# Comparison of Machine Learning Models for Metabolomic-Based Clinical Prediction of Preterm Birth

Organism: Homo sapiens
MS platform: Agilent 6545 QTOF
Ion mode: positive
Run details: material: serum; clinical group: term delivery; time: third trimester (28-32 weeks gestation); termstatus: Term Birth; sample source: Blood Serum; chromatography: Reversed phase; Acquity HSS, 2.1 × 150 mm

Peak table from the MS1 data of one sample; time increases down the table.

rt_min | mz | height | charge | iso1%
8.86 | 254.602 | 4.0e2 | - | -
8.86 | 279.155 | 3.7e2 | - | -
8.87 | 651.427 | 8.5e2 | - | -
8.88 | 126.959 | 3.0e2 | - | -
8.88 | 112.956 | 4.6e2 | - | -
8.88 | 296.161 | 4.3e2 | - | -
8.88 | 652.430 | 3.0e2 | - | -
8.90 | 92.006 | 3.5e2 | - | -
8.90 | 288.920 | 2.6e2 | - | -
8.92 | 319.187 | 6.9e2 | - | -
8.92 | 325.161 | 6.7e2 | - | -
8.92 | 276.194 | 3.4e2 | - | -
8.92 | 305.910 | 3.1e2 | - | -
8.92 | 279.193 | 2.9e2 | - | -
8.93 | 251.197 | 4.9e2 | - | -
8.93 | 317.172 | 3.7e2 | - | -
8.93 | 238.110 | 3.4e2 | - | -
8.94 | 323.146 | 1.1e3 | - | -
8.94 | 244.128 | 4.5e2 | - | -
8.94 | 297.109 | 2.9e2 | - | -
8.95 | 622.388 | 3.3e2 | - | -
8.95 | 607.401 | 1.2e3 | - | -
8.95 | 278.208 | 1.0e3 | - | -
8.95 | 299.080 | 8.2e2 | - | -
8.95 | 341.155 | 6.6e2 | - | -
8.95 | 425.213 | 4.6e2 | - | -
8.95 | 542.333 | 3.4e2 | - | -
8.95 | 139.987 | 2.5e2 | - | -
8.96 | 241.177 | 1.1e3 | - | -
8.96 | 380.254 | 5.5e2 | - | -
8.96 | 271.086 | 4.6e2 | - | -
8.96 | 226.951 | 3.3e2 | - | -
8.96 | 100.075 | 2.8e2 | - | -
8.96 | 126.961 | 2.6e2 | - | -
8.96 | 122.963 | 3.2e2 | - | -
8.96 | 140.951 | 3.0e2 | - | -
8.97 | 209.189 | 5.6e2 | - | -
8.97 | 110.008 | 3.3e2 | - | -
8.98 | 159.963 | 2.4e2 | - | -
8.98 | 498.809 | 3.9e2 | - | -
8.98 | 135.080 | 2.6e2 | - | -
8.99 | 395.229 | 3.7e2 | - | -
9.00 | 234.148 | 1.2e3 | - | -
9.00 | 227.082 | 9.1e2 | - | -
9.00 | 564.378 | 3.6e2 | - | -
9.00 | 943.988 | 3.1e2 | - | -
9.01 | 119.086 | 6.5e2 | - | -
9.01 | 64.016 | 3.0e2 | - | -
9.01 | 156.965 | 2.8e2 | - | -
9.02 | 498.307 | 7.1e2 | - | -
9.02 | 295.189 | 7.0e2 | - | -
9.02 | 520.320 | 5.6e2 | - | -
9.02 | 323.159 | 5.5e2 | - | -
9.02 | 187.585 | 4.0e2 | - | -
9.02 | 72.937 | 3.1e2 | - | -
9.02 | 106.004 | 2.8e2 | - | -
9.03 | 253.631 | 9.0e2 | - | -
9.03 | 490.289 | 6.8e2 | - | -
9.03 | 214.917 | 3.8e2 | - | -
9.04 | 563.375 | 1.3e3 | - | -
9.04 | 286.309 | 3.0e2 | - | -
9.05 | 600.375 | 4.3e2 | - | -
9.06 | 78.999 | 3.2e2 | - | -
9.07 | 224.143 | 4.6e2 | - | -
9.07 | 138.979 | 3.7e2 | - | -
9.07 | 247.166 | 9.0e2 | - | -
9.07 | 476.796 | 5.4e2 | - | -
9.07 | 70.493 | 3.0e2 | - | -
9.09 | 454.783 | 6.2e2 | - | -
9.09 | 279.192 | 3.9e2 | - | -
9.09 | 100.075 | 3.3e2 | - | -
9.09 | 451.802 | 3.2e2 | - | -
9.09 | 121.088 | 2.9e2 | - | -
9.10 | 578.362 | 3.3e2 | - | -
9.10 | 547.344 | 3.3e2 | - | -
9.11 | 476.294 | 1.0e3 | - | -
9.11 | 96.960 | 9.3e2 | - | -
9.11 | 251.163 | 4.1e2 | - | -
9.11 | 110.008 | 3.4e2 | - | -
9.12 | 190.159 | 1.3e3 | - | -
9.12 | 454.281 | 1.1e3 | - | -
9.12 | 943.988 | 2.3e2 | - | -
9.13 | 276.195 | 9.0e2 | - | -
9.13 | 307.223 | 3.8e2 | - | -
9.14 | 323.145 | 9.6e2 | - | -
9.14 | 198.601 | 3.7e2 | - | -
9.14 | 451.163 | 3.3e2 | - | -
9.14 | 556.348 | 3.2e2 | - | -
9.15 | 494.322 | 3.5e2 | - | -
9.16 | 473.145 | 4.2e2 | - | -
9.16 | 540.304 | 3.3e2 | - | -
9.16 | 518.322 | 1.1e3 | - | -
9.17 | 432.268 | 1.2e3 | 2 | 50
9.18 | 278.639 | 5.6e2 | - | -
9.18 | 425.213 | 2.8e2 | - | -
9.20 | 542.322 | 9.2e2 | 1 | 30
9.20 | 495.189 | 5.7e2 | - | -
9.20 | 366.174 | 4.5e2 | - | -
9.20 | 122.964 | 3.4e2 | - | -
9.20 | 290.638 | 4.7e2 | - | -
